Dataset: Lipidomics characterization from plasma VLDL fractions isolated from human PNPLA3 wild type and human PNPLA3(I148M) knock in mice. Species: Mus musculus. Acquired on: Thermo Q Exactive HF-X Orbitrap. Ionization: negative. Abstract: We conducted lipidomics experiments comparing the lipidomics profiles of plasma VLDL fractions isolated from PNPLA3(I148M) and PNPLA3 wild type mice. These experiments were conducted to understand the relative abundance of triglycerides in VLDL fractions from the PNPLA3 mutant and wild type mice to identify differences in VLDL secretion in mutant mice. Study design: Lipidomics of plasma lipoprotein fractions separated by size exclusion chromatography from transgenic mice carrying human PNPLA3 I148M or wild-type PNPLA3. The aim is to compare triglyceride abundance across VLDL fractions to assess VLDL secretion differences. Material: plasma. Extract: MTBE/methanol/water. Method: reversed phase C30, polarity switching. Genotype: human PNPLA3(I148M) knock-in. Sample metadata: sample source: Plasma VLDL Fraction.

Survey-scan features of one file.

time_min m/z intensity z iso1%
28.13 299.9192 9.1e4 - -
28.14 224.9697 8.0e4 - -
28.14 316.9484 5.7e4 - -
28.14 244.0553 4.6e4 - -
28.19 248.9496 9.1e4 - -
28.19 288.9365 5.1e4 - -
28.22 326.9036 5.2e4 - -
28.25 248.9538 1.8e5 - -
28.26 235.9192 4.8e4 - -
28.26 394.8910 4.6e4 - -
28.28 235.9332 5.0e4 - -
28.29 225.8971 1.9e5 - -
28.29 348.8584 1.3e5 - -
28.29 209.9265 4.8e4 - -
28.34 267.9193 5.6e4 - -
28.38 248.9494 1.2e5 - -
28.38 281.0836 5.3e4 - -
28.38 312.0428 5.0e4 - -
28.41 249.0059 1.5e5 - -
28.41 224.9724 7.9e4 - -
28.44 249.2141 4.7e4 - -
28.54 224.9692 8.3e4 - -
28.55 303.9138 5.9e4 - -
28.55 356.9140 4.9e4 - -
28.58 249.0081 1.2e5 - -
28.58 207.8366 5.4e4 - -
28.58 249.9635 5.3e4 - -
28.58 237.9306 5.3e4 - -
28.60 236.9293 8.8e4 - -
28.61 242.1765 4.6e4 - -
28.73 248.9494 9.6e4 - -
28.73 248.8503 4.7e4 - -
28.78 258.9165 6.8e4 - -
28.78 352.8543 6.7e4 - -
28.78 212.8953 4.5e4 - -
28.82 215.8683 1.5e5 - -
28.82 299.9191 6.2e4 - -
28.82 232.9320 6.1e4 - -
28.87 267.9191 4.7e4 - -
28.87 281.0837 4.5e4 - -
28.88 248.8283 4.7e4 - -
